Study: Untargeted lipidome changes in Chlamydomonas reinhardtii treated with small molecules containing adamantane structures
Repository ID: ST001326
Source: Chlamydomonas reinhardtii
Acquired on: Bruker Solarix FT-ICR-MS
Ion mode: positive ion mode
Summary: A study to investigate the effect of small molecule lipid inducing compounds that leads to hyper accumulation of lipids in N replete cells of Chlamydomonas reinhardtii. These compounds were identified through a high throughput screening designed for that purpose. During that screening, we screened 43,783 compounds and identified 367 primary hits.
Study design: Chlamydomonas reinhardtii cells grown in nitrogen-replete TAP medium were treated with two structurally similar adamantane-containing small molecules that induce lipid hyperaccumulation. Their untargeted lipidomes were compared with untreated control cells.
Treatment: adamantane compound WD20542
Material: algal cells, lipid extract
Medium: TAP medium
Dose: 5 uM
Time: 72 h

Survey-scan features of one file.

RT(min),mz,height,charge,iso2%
27.28,844.690,8.3e6,-,-
27.29,870.585,1.9e7,1,-
27.29,435.337,1.0e7,2,-
27.30,870.706,3.3e7,-,-
27.30,871.736,1.9e7,-,-
27.30,896.590,1.0e7,1,-
27.31,896.743,2.0e7,1,-
27.37,784.692,1.6e7,1,-
27.38,391.377,8.0e6,-,-
27.39,783.645,1.7e7,-,-
27.46,783.689,7.7e7,-,-
27.47,391.831,1.6e7,-,-
27.49,391.352,1.9e7,-,-
27.50,737.573,1.4e7,-,-
27.51,846.734,1.1e7,1,-
27.52,846.705,1.1e7,-,-
27.52,762.554,8.6e6,1,20
27.52,710.530,8.6e6,1,15
27.54,734.536,2.2e7,-,-
27.54,898.672,1.1e7,-,-
27.56,898.757,1.2e7,-,-
27.58,873.750,3.3e7,-,-
27.58,872.600,2.7e7,1,-
27.58,436.846,1.0e7,-,-
27.59,872.665,5.4e7,1,-
27.59,436.362,9.7e6,2,-
27.60,846.655,1.1e7,-,-
27.61,872.747,5.3e7,-,-
27.61,436.345,1.7e7,-,-
27.61,874.755,1.4e7,-,-
27.61,1637.387,1.2e7,1,74
27.61,784.711,1.1e7,-,-
27.62,734.553,1.8e7,-,-
27.62,1637.275,8.1e6,-,-
27.65,872.542,1.1e7,1,-
27.65,823.711,8.3e6,1,-
27.66,1548.225,2.3e7,-,-
27.66,391.853,1.8e7,-,-
27.66,850.755,1.1e7,1,17
27.67,782.680,2.4e8,1,13
27.68,782.642,1.4e8,1,14
27.68,1547.339,7.1e7,1,60
27.68,391.831,3.4e7,2,-
27.68,734.522,1.2e7,1,-
27.69,782.709,9.9e7,1,15
27.69,782.587,6.4e7,1,-
27.69,783.535,1.9e7,-,-
27.69,1547.150,1.7e7,-,-
27.69,1546.876,1.6e7,1,60
27.69,391.845,1.5e7,-,-
27.69,1549.160,1.0e7,1,-
27.71,260.904,9.5e6,3,-
27.72,391.329,5.6e7,-,-
27.72,391.351,3.9e7,1,-
27.72,784.592,1.0e7,1,-
27.75,782.533,3.0e7,-,-
27.75,391.343,2.1e7,-,-
27.85,874.681,1.9e7,-,-
27.85,710.480,1.8e7,1,12
27.85,874.612,9.0e6,1,-
27.86,355.270,1.4e7,2,-
27.87,762.495,2.5e7,1,15
27.87,874.737,2.5e7,1,-
27.87,381.281,1.9e7,2,-
27.88,848.723,1.2e7,1,-
27.88,848.674,9.6e6,1,-
27.89,762.613,3.2e7,1,-
27.89,875.686,1.3e7,-,-
27.90,710.581,3.0e7,1,11
27.93,710.528,6.6e7,1,11
27.95,710.554,3.3e7,-,-
27.95,184.146,1.2e7,-,-
27.95,355.282,1.0e7,2,-
27.96,762.549,1.1e8,-,-
27.96,184.150,2.6e7,-,-
27.96,381.296,1.7e7,2,-
27.96,737.366,8.4e6,1,-
27.98,245.544,8.3e7,-,-
27.98,368.333,2.2e7,-,-
27.98,710.432,1.7e7,1,11
27.98,764.592,1.2e7,-,-
27.99,763.552,4.5e7,-,-
28.00,245.550,3.8e7,-,-
28.00,762.440,2.8e7,1,-
28.00,711.557,1.5e7,1,-
28.00,381.303,8.1e6,1,-
28.01,184.157,2.6e7,-,-
28.01,184.154,1.9e7,-,-
28.01,1446.136,1.2e7,1,-
28.01,245.555,8.3e6,-,-
28.02,1498.150,1.1e7,-,-
28.05,739.580,8.5e6,-,-
28.06,184.150,2.2e7,-,-
28.06,184.154,1.8e7,-,-
28.06,764.555,1.2e7,-,-
28.06,368.764,1.1e7,-,-
28.06,245.535,1.0e7,-,-
28.06,245.558,1.0e7,-,-
28.06,1499.157,9.9e6,1,-
28.06,184.146,9.5e6,-,-
28.06,1471.724,8.6e6,-,-
28.07,184.158,2.8e7,-,-
28.08,737.543,3.1e8,-,-
28.08,368.791,4.8e7,1,-
28.08,794.620,2.1e7,1,17
28.08,245.864,1.6e7,-,-
28.08,245.871,9.6e6,-,-
28.09,736.549,2.9e9,-,-
28.09,368.307,1.5e8,-,-
28.09,368.320,1.1e8,-,-
28.09,245.544,1.1e8,-,-
28.09,737.441,6.2e7,1,-
28.09,738.577,3.9e7,-,-
28.09,1472.145,3.7e7,1,49
28.09,184.161,1.8e7,-,-
28.10,762.585,7.5e7,1,-
28.10,1472.729,8.0e6,1,-
28.12,368.291,3.2e8,1,-
28.12,245.538,9.9e7,-,-
28.12,738.544,5.6e7,1,-
28.12,245.551,4.3e7,-,-
28.12,184.157,2.9e7,-,-
28.13,736.602,3.2e8,-,-
28.13,736.436,2.3e8,-,-
28.13,736.493,1.9e8,-,-
28.13,368.277,1.3e8,-,-
28.13,245.531,4.7e7,-,-
28.13,736.371,3.9e7,-,-
28.13,184.153,1.9e7,-,-
28.16,368.812,1.3e7,-,-
28.16,737.359,1.0e7,-,-
28.19,876.747,2.1e7,1,26
28.19,876.703,1.7e7,1,-
28.19,368.248,1.6e7,-,-
28.20,736.716,1.0e7,-,-
28.21,850.735,1.9e7,-,-
28.24,184.150,3.0e7,-,-
28.24,245.525,2.7e7,-,-
28.24,245.519,2.1e7,-,-
28.24,850.692,1.5e7,1,-
28.26,737.600,7.9e7,1,-
28.27,368.778,4.7e7,-,-
28.28,245.547,5.5e7,-,-
28.28,184.146,1.4e7,-,-
28.28,184.163,1.3e7,-,-
28.30,184.164,8.6e6,-,-
28.31,369.279,9.9e6,-,-
28.32,794.578,1.8e7,1,17
28.34,245.554,1.2e7,-,-
28.36,368.326,2.3e7,-,-
28.37,736.346,8.6e6,-,-
28.40,736.730,8.7e6,-,-
28.41,737.491,5.3e7,-,-
28.41,368.257,1.2e7,-,-
28.42,368.317,2.7e7,-,-
28.42,736.417,1.3e7,-,-
28.43,1032.763,2.5e7,1,27
28.43,184.149,1.5e7,-,-
28.44,1006.755,2.1e7,1,29
28.44,1032.673,1.7e7,1,30
28.44,516.399,8.8e6,2,-
28.46,1032.878,4.8e7,1,31
28.47,736.568,5.9e8,-,-
28.47,1006.864,4.6e7,1,28
28.47,1006.669,1.6e7,1,25
28.48,368.295,5.3e7,-,-
28.49,368.334,1.5e7,-,-
28.50,245.550,1.8e7,-,-
28.51,245.540,2.4e7,-,-
28.51,738.493,1.3e7,-,-
28.53,878.770,8.1e6,1,-
28.56,368.318,1.2e7,2,-
28.57,368.301,2.7e7,-,-
28.57,368.797,1.5e7,-,-
28.57,245.530,1.3e7,-,-
28.62,736.407,2.0e7,1,-
28.63,184.149,9.6e6,-,-
28.65,736.638,3.8e7,-,-
28.69,245.549,9.7e6,-,-
28.70,736.489,9.1e7,-,-
28.71,763.569,1.1e7,-,-
28.73,245.534,1.5e7,-,-
28.82,736.647,1.4e7,-,-
28.84,738.603,1.1e7,-,-
28.93,762.568,2.4e7,1,-
28.95,710.549,8.9e6,-,-
28.99,736.434,9.2e6,-,-
29.00,762.600,2.2e7,-,-
29.07,737.556,6.0e7,-,-
29.24,762.571,3.0e7,1,14
29.71,737.572,2.4e7,-,-
29.80,763.571,8.9e6,-,-
29.82,763.587,8.4e6,-,-
29.91,762.583,1.5e7,-,-
30.25,737.552,1.3e7,-,-
33.09,765.601,8.9e6,-,-
33.18,789.852,1.1e7,-,-
33.18,764.554,1.1e7,-,-
33.24,788.849,1.0e7,-,-
33.26,764.598,1.7e7,-,-
